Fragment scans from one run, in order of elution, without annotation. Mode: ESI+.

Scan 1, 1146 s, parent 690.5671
#m/z (Th), Height
95.1001, 14
107.1017, 6
109.1204, 11
123.1360, 6
135.1394, 5
137.0165, 9
153.1476, 7
160.1205, 4
209.0149, 6
231.0030, 5
237.2571, 13
239.2713, 19
240.2788, 6
249.1647, 4
282.3234, 10
311.3021, 7
323.1711, 4
549.5711, 100
550.5753, 29
551.5887, 48
552.5943, 12

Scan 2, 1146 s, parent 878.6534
#m/z (Th), Height
95.0950, 5
135.1440, 6
188.1203, 9
220.0721, 7
286.1096, 7
511.2268, 5
549.5740, 7
550.5600, 6
575.5907, 100
576.5975, 39
577.5940, 16
578.6052, 4

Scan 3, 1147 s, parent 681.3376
#m/z (Th), Height
115.0918, 31
136.0799, 14
140.0905, 17
145.0200, 12
195.1436, 12
233.0931, 14
289.2571, 12
323.1788, 14
327.1956, 16
334.2325, 11
337.2835, 13
340.0821, 12
400.3264, 12
465.2893, 17
494.3984, 11
545.3610, 24
551.4064, 12
589.3655, 15
591.3700, 100
602.5579, 13
635.3738, 38
678.4120, 12

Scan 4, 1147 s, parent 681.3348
#m/z (Th), Height
123.1323, 19
134.0663, 16
170.0922, 16
173.1063, 21
193.1602, 15
195.1352, 20
209.1138, 16
240.1164, 16
249.2191, 24
287.2033, 17
365.1841, 22
389.2664, 15
440.2417, 18
451.2086, 16
589.3442, 27
591.3726, 100
592.3663, 17
635.3687, 41
636.6425, 19
678.4024, 16
679.3471, 17
679.5610, 18

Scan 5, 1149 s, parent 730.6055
#m/z (Th), Height
95.1022, 6
97.1155, 6
109.1203, 4
135.1365, 8
136.1423, 5
163.1730, 8
165.1870, 5
177.1899, 5
184.1001, 4
233.2610, 4
251.2740, 8
265.2907, 6
266.2914, 9
294.3227, 13
325.3218, 5
589.6080, 100
590.6102, 36
591.6100, 16

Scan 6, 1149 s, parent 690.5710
#m/z (Th), Height
121.1226, 4
135.1354, 7
149.1568, 6
209.0204, 6
239.2728, 10
240.2879, 5
282.3174, 4
313.3188, 6
547.5576, 4
549.5691, 100
550.5746, 37
551.5860, 84
552.5939, 20

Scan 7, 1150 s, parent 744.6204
#m/z (Th), Height
95.1003, 9
120.9851, 5
245.1305, 15
247.2778, 5
248.2814, 6
265.1478, 5
265.2915, 18
302.1611, 4
308.3382, 8
309.3416, 7
339.3515, 5
371.1824, 4
536.2971, 4
578.5953, 5
603.6266, 100
604.6235, 36
605.6412, 20
606.6489, 8
698.5741, 8
711.4535, 4

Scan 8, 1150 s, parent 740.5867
#m/z (Th), Height
120.9824, 10
152.1795, 10
164.0330, 70
185.1949, 8
238.2664, 8
245.1427, 10
301.2033, 10
308.3515, 10
321.3278, 8
339.3353, 8
415.2911, 15
441.3084, 10
575.5895, 16
576.5792, 10
577.6100, 11
578.6053, 9
597.5828, 22
599.5956, 33
600.6030, 9
603.6262, 100
697.5946, 9
738.6215, 13

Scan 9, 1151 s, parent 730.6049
#m/z (Th), Height
178.1932, 5
265.2939, 6
294.3241, 10
325.3317, 5
339.3362, 5
589.6093, 100
590.6109, 35
591.6295, 14

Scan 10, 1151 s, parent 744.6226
#m/z (Th), Height
111.1360, 5
113.1097, 5
137.1507, 5
164.0317, 4
235.1401, 6
245.1264, 6
265.2941, 16
302.1568, 4
308.3474, 8
339.3394, 9
603.6253, 100
604.6259, 48
605.6376, 27
606.6545, 5

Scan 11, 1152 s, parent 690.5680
#m/z (Th), Height
95.1003, 11
109.1180, 9
121.1199, 6
132.1212, 5
149.1546, 6
221.2545, 5
239.2720, 20
240.2723, 5
273.2132, 4
280.3075, 7
282.3242, 12
311.3034, 8
313.3189, 15
314.3282, 4
549.5707, 100
550.4814, 4
550.5232, 5
550.5818, 38
551.5861, 85
552.5925, 29
553.6157, 4

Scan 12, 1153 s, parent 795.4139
#m/z (Th), Height
97.0789, 29
140.1357, 31
145.1180, 30
151.0209, 26
166.1114, 28
194.1513, 24
243.0232, 24
251.1566, 28
282.3284, 27
297.1916, 29
341.2227, 24
343.2424, 29
358.2515, 27
387.2332, 27
449.3263, 24
483.3337, 27
621.2871, 24
705.4501, 100
749.3876, 27
749.4382, 43
751.4883, 26
792.2018, 24

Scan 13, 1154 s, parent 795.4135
#m/z (Th), Height
137.0840, 33
161.1534, 29
190.1095, 32
196.2403, 40
220.1659, 31
245.1678, 33
256.2034, 45
263.1816, 31
355.1278, 32
360.9870, 32
417.1121, 35
481.3013, 31
537.4125, 32
545.2842, 32
659.4298, 32
683.2830, 31
683.3751, 33
703.4580, 45
705.4539, 100
706.4595, 69
734.6063, 31
767.6152, 31

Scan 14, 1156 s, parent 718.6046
#m/z (Th), Height
95.0991, 7
109.1168, 6
121.1192, 5
135.1369, 10
237.2576, 5
239.2745, 7
265.2937, 11
308.3418, 11
339.3413, 9
575.5916, 86
576.5938, 43
577.6045, 100
578.6091, 39
579.6107, 11

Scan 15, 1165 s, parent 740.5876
#m/z (Th), Height
120.9838, 6
135.1036, 9
135.1401, 6
164.0329, 57
180.0080, 6
265.3027, 7
575.5966, 15
576.5941, 9
577.6106, 25
578.6044, 10
579.6104, 7
597.5736, 31
598.5718, 13
599.5965, 20
600.6002, 14
603.6253, 100
604.6233, 6
695.5609, 10
696.5851, 7
697.5807, 18
737.5959, 13
738.6176, 16

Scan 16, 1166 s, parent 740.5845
#m/z (Th), Height
120.9833, 27
163.1850, 9
164.0330, 87
199.0911, 8
265.2906, 15
308.3412, 9
413.2671, 8
417.1992, 8
441.3020, 10
575.5883, 28
576.5961, 18
577.6136, 30
597.3886, 9
597.5732, 34
598.5931, 14
599.5879, 40
600.5980, 13
603.6318, 100
697.5781, 30
719.2452, 7
737.6215, 11
738.6185, 27

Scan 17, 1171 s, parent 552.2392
#m/z (Th), Height
95.0986, 10
113.0767, 16
137.0854, 14
148.0748, 21
163.1250, 10
164.0705, 20
229.0965, 11
236.2026, 9
279.9824, 15
281.9827, 23
283.9934, 15
291.2079, 13
299.9915, 22
301.9948, 13
323.9982, 9
345.2118, 9
489.3110, 10
506.2701, 15
508.2716, 14
533.3267, 9
550.2698, 32
550.7153, 100

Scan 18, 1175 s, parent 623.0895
#m/z (Th), Height
287.9918, 6
289.9877, 11
290.9738, 4
291.9846, 6
332.0088, 10
334.0021, 6
350.0200, 4
352.0178, 10
354.0133, 5
354.9943, 4
372.0274, 5
394.0327, 24
414.0398, 12
416.0391, 16
456.0583, 21
458.0551, 5
476.0667, 23
478.0630, 39
479.0662, 5
540.0908, 100
541.0903, 12
558.1052, 32

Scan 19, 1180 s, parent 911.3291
#m/z (Th), Height
103.0932, 9
125.1265, 6
132.0851, 7
147.1239, 16
199.1464, 6
221.1098, 7
237.1409, 6
242.9878, 6
314.1031, 6
341.3749, 6
356.1294, 6
399.2604, 7
419.2840, 6
554.0932, 100
555.0909, 11
571.0718, 6
626.1096, 6
687.1713, 6
774.6135, 7
908.5790, 6
909.5414, 7
909.7559, 10

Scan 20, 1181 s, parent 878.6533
#m/z (Th), Height
188.1252, 11
220.0679, 9
304.1293, 6
326.1173, 7
575.5934, 100
576.5938, 34
577.6002, 12

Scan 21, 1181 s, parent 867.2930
#m/z (Th), Height
103.0931, 16
121.0786, 6
123.1311, 6
147.1236, 11
215.0957, 5
225.0721, 6
243.1998, 5
282.1218, 6
303.1932, 6
342.1806, 6
485.0862, 6
554.0931, 100
555.0869, 10
561.5801, 9
562.5887, 7
563.5886, 19
564.5923, 8
603.6303, 7
642.1688, 5
784.6157, 8
830.6658, 5
865.5771, 8

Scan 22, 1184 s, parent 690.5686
#m/z (Th), Height
97.0424, 5
109.0788, 5
109.1165, 8
173.9881, 5
211.1275, 7
211.2304, 4
237.2486, 5
238.2594, 6
239.2694, 7
240.2740, 8
280.3051, 6
282.3232, 5
307.3125, 7
313.3248, 11
365.2535, 5
381.3509, 5
547.5566, 11
549.5748, 100
550.5834, 34
551.5881, 68
552.5927, 23
554.0915, 5

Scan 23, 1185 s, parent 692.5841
#m/z (Th), Height
103.0937, 7
121.1193, 5
123.1393, 7
135.1379, 6
142.0142, 5
201.0515, 6
239.2757, 14
280.3068, 6
282.3154, 6
294.2768, 6
311.3074, 7
314.1767, 6
346.2213, 5
371.2272, 6
386.2143, 5
454.3633, 11
549.5770, 97
550.5734, 37
551.5893, 100
552.5943, 26
553.6017, 6
554.0909, 17

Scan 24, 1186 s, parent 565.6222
#m/z (Th), Height
153.0599, 7
175.1702, 6
180.0947, 6
197.1051, 8
256.9833, 7
281.3421, 10
282.3238, 98
283.3312, 10
284.3353, 6
299.3473, 9
302.3477, 6
309.3701, 8
310.3608, 100
311.3595, 22
327.3902, 19
328.3951, 17
475.2911, 6
477.2881, 7
477.3332, 7
510.2716, 8
512.2648, 7
563.4479, 11

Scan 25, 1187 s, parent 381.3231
#m/z (Th), Height
97.0547, 10
103.1391, 10
112.0930, 11
113.1005, 9
126.1125, 18
150.1166, 16
166.1098, 9
199.0874, 9
206.1502, 36
225.1947, 13
234.1470, 22
236.1690, 13
237.1465, 9
263.1795, 10
281.2345, 9
291.2178, 45
292.2183, 9
295.2423, 8
336.2815, 100
337.2863, 13
341.4065, 9
379.3593, 10

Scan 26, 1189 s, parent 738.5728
#m/z (Th), Height
118.9935, 8
120.9860, 40
156.2023, 10
164.0345, 100
182.0493, 12
212.9994, 8
217.1217, 8
323.2171, 8
405.0444, 11
575.5903, 18
576.5878, 19
577.6072, 44
578.6074, 23
597.5736, 54
598.5849, 20
599.6000, 32
600.6007, 12
695.5762, 25
696.5824, 18
697.5974, 24
735.6000, 16
736.6054, 8

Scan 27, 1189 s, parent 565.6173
#m/z (Th), Height
125.1176, 10
134.9237, 7
152.1315, 7
162.1291, 7
190.0685, 9
193.1130, 11
225.1920, 9
250.9864, 8
261.9531, 10
263.2054, 8
281.3398, 17
282.3256, 72
283.3289, 29
299.3524, 17
310.3593, 100
311.3601, 17
321.3027, 7
327.3853, 30
395.2682, 7
477.2637, 10
563.3793, 9
563.4509, 11

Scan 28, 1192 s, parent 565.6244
#m/z (Th), Height
149.1181, 6
172.0673, 6
176.1440, 6
196.0632, 6
240.0552, 7
281.3399, 7
282.3241, 38
283.1652, 7
283.3242, 16
296.1346, 6
299.3491, 11
301.9978, 7
309.3794, 11
310.3586, 100
311.3631, 25
337.9568, 6
419.0781, 6
477.2873, 11
508.2569, 6
524.2730, 7
534.4056, 6
563.5030, 8

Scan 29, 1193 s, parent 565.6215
#m/z (Th), Height
175.0992, 8
211.1682, 8
237.9626, 8
251.9965, 8
265.0619, 8
281.3426, 11
282.3231, 59
283.3320, 23
299.3468, 17
309.3757, 21
310.3612, 100
311.3625, 35
313.9774, 8
320.2774, 8
327.3875, 21
334.2429, 8
340.2237, 9
426.4003, 8
511.2711, 10
562.4851, 10
563.3978, 11
563.4569, 9

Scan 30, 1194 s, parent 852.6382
#m/z (Th), Height
122.0783, 7
149.1514, 7
189.1249, 5
209.1041, 6
220.0681, 18
224.0966, 5
268.0973, 10
304.1275, 18
335.2027, 6
355.1215, 7
406.2001, 6
409.2612, 12
479.3163, 5
510.5693, 5
511.3518, 6
549.5749, 100
550.5791, 45
551.5770, 14
552.5839, 6
556.5361, 7
734.7714, 7
816.6516, 8

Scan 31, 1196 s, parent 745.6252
#m/z (Th), Height
95.1220, 5
107.1033, 5
123.0587, 6
133.1042, 5
139.0975, 5
149.1506, 5
164.0317, 14
171.1347, 5
235.1494, 11
247.2773, 5
265.2917, 22
308.3453, 12
339.3506, 9
346.0759, 6
381.3448, 7
443.3510, 5
603.6299, 100
604.6384, 41
605.6415, 20
606.6614, 11
743.6578, 6
745.6221, 7

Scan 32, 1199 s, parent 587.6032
#m/z (Th), Height
123.1319, 79
135.0230, 63
136.0242, 55
184.9856, 70
210.2457, 51
215.0965, 55
217.1406, 49
219.0557, 50
257.1530, 59
271.2310, 66
303.1590, 49
311.1443, 54
323.1902, 52
327.3905, 48
328.1627, 54
336.0095, 64
351.2305, 55
358.2036, 62
383.3446, 64
409.3078, 59
445.3530, 49
558.1068, 100

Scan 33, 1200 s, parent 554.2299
#m/z (Th), Height
148.0696, 10
149.0673, 10
223.0977, 87
224.0988, 22
225.0780, 57
227.0800, 20
269.0389, 17
281.0952, 21
283.9810, 10
285.0539, 50
299.1089, 83
300.1033, 24
319.1654, 10
355.1277, 100
356.1292, 41
357.1288, 36
359.0829, 11
371.1615, 20
372.1564, 11
373.1297, 11
551.7212, 29
552.2751, 17

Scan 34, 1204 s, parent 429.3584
#m/z (Th), Height
123.1329, 20
133.0128, 15
156.1041, 20
158.9902, 30
165.0219, 16
188.9601, 24
189.0406, 24
197.1051, 15
203.9031, 20
215.0996, 18
223.1348, 17
229.0900, 22
247.0982, 22
248.1527, 20
256.1931, 16
261.1641, 17
298.2104, 35
299.2082, 34
309.3754, 21
371.2247, 25
371.3087, 21
427.3698, 100

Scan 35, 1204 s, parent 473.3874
#m/z (Th), Height
139.1018, 12
147.0040, 12
178.0476, 16
199.0716, 17
206.1589, 16
207.0548, 19
219.0539, 14
223.1306, 34
276.0367, 15
277.1692, 12
279.1875, 15
337.2111, 14
339.2564, 16
345.2925, 29
365.2072, 12
366.1326, 15
393.2748, 14
399.2200, 14
435.1748, 16
453.0519, 12
454.4034, 13
471.4042, 100

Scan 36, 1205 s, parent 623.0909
#m/z (Th), Height
126.0111, 5
289.9900, 6
290.9756, 9
310.0010, 6
332.0087, 6
350.0217, 5
353.0057, 5
372.0260, 5
394.0316, 12
396.0226, 8
414.0457, 20
416.0397, 12
456.0578, 17
458.0545, 6
476.0722, 25
478.0642, 32
479.0688, 6
540.0934, 100
541.0862, 13
558.1036, 28
559.1234, 5
620.5333, 11

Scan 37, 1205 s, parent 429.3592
#m/z (Th), Height
97.0887, 20
98.9309, 13
109.1146, 17
147.0343, 21
158.9902, 48
182.1573, 14
185.1483, 15
191.2022, 15
211.2386, 14
225.1430, 19
226.9911, 34
313.2591, 15
336.2814, 15
337.2570, 15
357.1886, 14
359.3131, 13
369.2905, 18
371.0598, 17
371.2164, 26
382.3043, 18
390.2662, 15
427.3710, 100

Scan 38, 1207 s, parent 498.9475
#m/z (Th), Height
158.9305, 6
158.9874, 43
172.0625, 7
197.0438, 5
220.1652, 5
220.8684, 5
226.0099, 5
226.9904, 100
247.1358, 8
250.1573, 5
268.0818, 5
277.1820, 6
291.0229, 5
303.1723, 5
381.3575, 5
387.0829, 5
418.1681, 5
418.2418, 5
441.3301, 5
451.3391, 6
453.3441, 5
497.3893, 5

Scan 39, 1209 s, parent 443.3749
#m/z (Th), Height
131.0253, 39
165.0234, 45
172.0625, 43
175.0584, 40
188.0347, 48
192.0492, 46
197.1056, 52
219.1294, 47
242.9825, 62
243.1617, 40
255.0566, 50
259.1770, 40
266.1475, 56
269.0474, 39
271.2426, 49
312.2239, 100
317.0881, 42
335.0654, 43
339.2401, 51
396.3395, 43
411.1050, 39
441.3921, 99

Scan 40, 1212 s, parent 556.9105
#m/z (Th), Height
123.0952, 6
147.0211, 8
158.9879, 46
162.0482, 8
216.9561, 80
218.0897, 7
226.9885, 100
234.0520, 7
281.0457, 7
282.9394, 8
284.0391, 8
284.9500, 8
285.0459, 11
287.2579, 6
299.9906, 7
300.3626, 7
429.3203, 7
469.3241, 7
488.1596, 7
554.4611, 53
554.9576, 57
555.3929, 8

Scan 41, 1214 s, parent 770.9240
#m/z (Th), Height
158.9901, 14
226.9876, 100
294.9869, 11
362.9818, 21
430.9800, 10

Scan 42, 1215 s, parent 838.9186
#m/z (Th), Height
158.9884, 7
226.9875, 100
294.9858, 11
362.9850, 43
430.9852, 33
498.9846, 6

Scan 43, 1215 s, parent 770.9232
#m/z (Th), Height
158.9883, 19
226.9877, 100
294.9875, 9
362.9830, 25
430.9844, 21

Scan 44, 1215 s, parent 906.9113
#m/z (Th), Height
158.9899, 13
226.9876, 100
294.9862, 17
362.9838, 66
430.9836, 45
431.9780, 5
498.9798, 19
566.9844, 12

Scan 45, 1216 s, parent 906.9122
#m/z (Th), Height
158.9887, 13
226.9875, 100
227.9928, 8
294.9876, 12
362.9870, 52
377.3099, 5
430.9856, 40
498.9830, 19
566.9796, 14
634.9728, 8

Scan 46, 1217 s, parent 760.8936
#m/z (Th), Height
158.9885, 23
216.9571, 30
218.9532, 9
226.9886, 100
227.9890, 8
283.0308, 5
285.0386, 6
352.9579, 26
354.9493, 10
362.9815, 13
420.9505, 16
422.9534, 8
430.9859, 6
556.9375, 5

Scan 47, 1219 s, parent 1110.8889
#m/z (Th), Height
158.9871, 27
226.9501, 5
226.9872, 88
227.9929, 10
242.9605, 8
294.9877, 13
302.1569, 6
362.9843, 67
420.9503, 5
430.9826, 100
494.8931, 5
498.9778, 42
499.9818, 7
566.9794, 62
634.9817, 34
635.9903, 7
702.9695, 33
762.6410, 6
770.9738, 22
828.9385, 6
838.9630, 15
888.9728, 5

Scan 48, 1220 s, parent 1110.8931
#m/z (Th), Height
226.9858, 84
242.9618, 7
287.0139, 5
294.9886, 16
362.9898, 49
378.9524, 6
420.9541, 6
430.9842, 100
431.9833, 7
436.9361, 6
465.1052, 5
475.0091, 6
498.9832, 38
566.9778, 48
634.9809, 24
635.9799, 12
692.9468, 7
702.9739, 26
770.9807, 15
772.0006, 5
774.6066, 6
838.9662, 5

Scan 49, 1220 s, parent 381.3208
#m/z (Th), Height
112.0918, 18
126.1119, 21
154.0965, 7
176.0653, 9
180.1319, 15
182.1462, 9
206.1474, 15
214.1861, 6
225.2013, 18
234.1489, 35
235.1546, 9
236.1681, 7
237.1683, 13
263.1795, 12
279.2164, 22
291.2173, 71
292.2227, 10
315.2211, 7
322.2626, 15
323.2718, 7
336.2838, 100
337.2815, 15

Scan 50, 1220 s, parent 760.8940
#m/z (Th), Height
106.9675, 7
147.0333, 5
158.9896, 11
176.0960, 6
216.9577, 54
218.9528, 9
226.9871, 100
227.0338, 6
234.9617, 4
271.0345, 5
286.9460, 6
294.9789, 5
352.9570, 39
354.9558, 20
362.9831, 11
409.2181, 5
420.9546, 16
430.9929, 8
434.9698, 4
472.9857, 4
488.9566, 6
757.0943, 4

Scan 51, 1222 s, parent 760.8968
#m/z (Th), Height
101.0897, 4
158.9900, 29
200.9857, 11
216.9580, 47
218.9554, 14
226.9878, 100
284.9493, 5
285.0382, 5
294.9803, 4
336.9778, 6
352.9580, 25
354.9581, 9
362.9854, 9
420.9513, 25
422.9508, 9
430.9831, 10
488.9714, 5
507.3466, 4
540.9626, 5
727.5789, 4

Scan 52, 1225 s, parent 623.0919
#m/z (Th), Height
158.9902, 22
216.9622, 19
226.9891, 23
269.9845, 10
287.9934, 10
291.9860, 9
309.9974, 11
312.0020, 9
332.0157, 13
352.0231, 10
354.0118, 15
394.0343, 23
396.0285, 9
414.0410, 21
416.0390, 16
456.0596, 21
476.0697, 26
478.0680, 30
496.0736, 11
540.0947, 100
558.1133, 32
559.1063, 10

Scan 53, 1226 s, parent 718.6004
#m/z (Th), Height
95.1031, 4
97.1168, 4
158.9902, 4
226.9898, 6
239.2750, 9
242.9636, 6
247.2822, 4
265.2961, 9
308.3463, 5
313.3228, 6
339.3466, 15
575.5976, 46
576.5970, 21
577.6141, 100
578.6172, 39
579.6157, 12

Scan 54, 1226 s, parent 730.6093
#m/z (Th), Height
95.0972, 5
135.0229, 5
135.1370, 6
140.0890, 6
158.9893, 5
164.0384, 5
226.9899, 11
233.2631, 4
265.2962, 5
294.3272, 8
299.0513, 4
308.3358, 4
564.5883, 4
586.5875, 4
589.6165, 100
590.6143, 48
591.6292, 14

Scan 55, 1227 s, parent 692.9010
#m/z (Th), Height
95.9971, 9
99.0976, 8
152.1716, 7
158.9869, 10
200.9893, 18
216.9545, 51
218.9562, 10
226.9891, 82
239.2695, 7
251.0743, 11
284.8960, 9
285.0522, 8
294.9889, 8
354.9503, 9
385.3179, 8
549.5779, 63
550.5815, 45
551.5908, 100
552.5959, 36
553.5992, 7
611.1118, 7
625.3612, 7

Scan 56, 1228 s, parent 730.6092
#m/z (Th), Height
95.0998, 7
97.1150, 5
135.1377, 6
149.1596, 5
164.0320, 5
251.2765, 5
265.2926, 6
294.3203, 4
325.3299, 6
563.5892, 5
589.6164, 100
590.6173, 43
591.6234, 16

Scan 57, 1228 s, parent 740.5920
#m/z (Th), Height
120.9861, 47
140.0927, 24
158.9898, 14
164.0347, 100
265.2933, 22
441.3204, 13
575.5935, 40
576.6008, 14
577.6100, 38
578.6144, 15
597.5775, 48
598.5833, 25
599.5988, 39
600.6027, 27
601.6069, 19
603.6299, 79
617.6091, 13
695.5889, 19
696.5746, 12
697.5903, 54
698.5923, 18
738.6232, 26

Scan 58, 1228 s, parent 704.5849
#m/z (Th), Height
109.1090, 4
109.1223, 5
123.1375, 8
149.1617, 5
158.9911, 10
200.9822, 4
226.9879, 37
239.2710, 6
251.0730, 4
251.2743, 5
265.9552, 4
282.3234, 5
294.3257, 6
325.3224, 7
563.5973, 100
564.5964, 46
565.6115, 14

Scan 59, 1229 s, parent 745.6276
#m/z (Th), Height
95.1007, 4
121.1232, 4
123.1015, 4
123.1348, 5
251.0731, 4
265.2953, 15
266.2993, 5
308.3455, 10
339.3460, 11
603.6310, 100
604.6401, 54
605.6448, 26
606.6501, 6

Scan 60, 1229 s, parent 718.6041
#m/z (Th), Height
95.1002, 4
109.1194, 4
121.1201, 6
123.1358, 6
149.1595, 4
237.2596, 5
239.2762, 5
265.3017, 8
308.3438, 8
339.3504, 6
575.5983, 51
576.6025, 28
577.6123, 100
578.6146, 49
579.6221, 16

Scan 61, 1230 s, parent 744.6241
#m/z (Th), Height
95.1004, 7
109.1200, 5
121.1232, 4
163.1753, 5
235.1453, 4
265.2980, 8
302.1655, 5
308.3446, 14
309.3511, 5
339.3413, 8
340.3570, 4
600.5982, 5
603.6371, 100
604.6333, 31
605.6409, 22
606.6505, 5

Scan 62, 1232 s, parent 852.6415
#m/z (Th), Height
111.1240, 5
188.1229, 7
198.1615, 7
237.2525, 8
239.2750, 7
240.2706, 7
250.1284, 7
268.1057, 8
272.9520, 5
289.1026, 6
304.1264, 8
362.1869, 6
422.3537, 6
440.2699, 5
483.2954, 5
493.3085, 7
514.1695, 6
549.5759, 100
550.5802, 28
551.5916, 18
627.3654, 8
816.6627, 6

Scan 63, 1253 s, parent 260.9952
#m/z (Th), Height
114.0675, 8
118.9274, 23
136.9417, 30
149.9793, 11
153.0555, 10
154.9519, 41
160.9475, 9
161.1129, 9
170.0942, 8
172.9708, 40
178.9565, 52
188.0923, 8
190.9820, 68
191.0695, 9
196.9691, 18
206.9553, 25
207.9599, 8
208.9891, 15
214.9834, 100
232.9948, 41
237.9658, 10
242.9798, 66

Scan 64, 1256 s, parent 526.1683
#m/z (Th), Height
115.0500, 12
136.0777, 8
152.0714, 100
210.1057, 10
213.0324, 12
213.0570, 9
253.1429, 8
266.1443, 8
297.0945, 7
303.1382, 8
318.1143, 9
325.8436, 9
332.1229, 8
377.1311, 8
392.8694, 10
394.1896, 9
411.2475, 9
415.1744, 8
444.8296, 10
454.9086, 8
478.9450, 8
498.6782, 10

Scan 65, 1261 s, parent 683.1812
#m/z (Th), Height
112.0618, 6
112.0951, 9
114.0643, 6
172.0736, 6
182.1152, 11
218.1084, 7
359.1725, 6
462.1490, 6
494.2622, 6
498.2119, 7
528.6250, 8
533.9688, 7
535.2247, 7
562.7675, 7
604.8563, 6
611.3340, 7
619.3692, 6
622.0925, 100
623.0811, 17
623.5870, 6
639.3531, 7
653.9529, 8

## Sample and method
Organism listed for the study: Colostethus panamansis
Acquired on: maXis
Setting: dorsal skin
Extract: ethyl acetate
Medium: R2A broth
Dataset: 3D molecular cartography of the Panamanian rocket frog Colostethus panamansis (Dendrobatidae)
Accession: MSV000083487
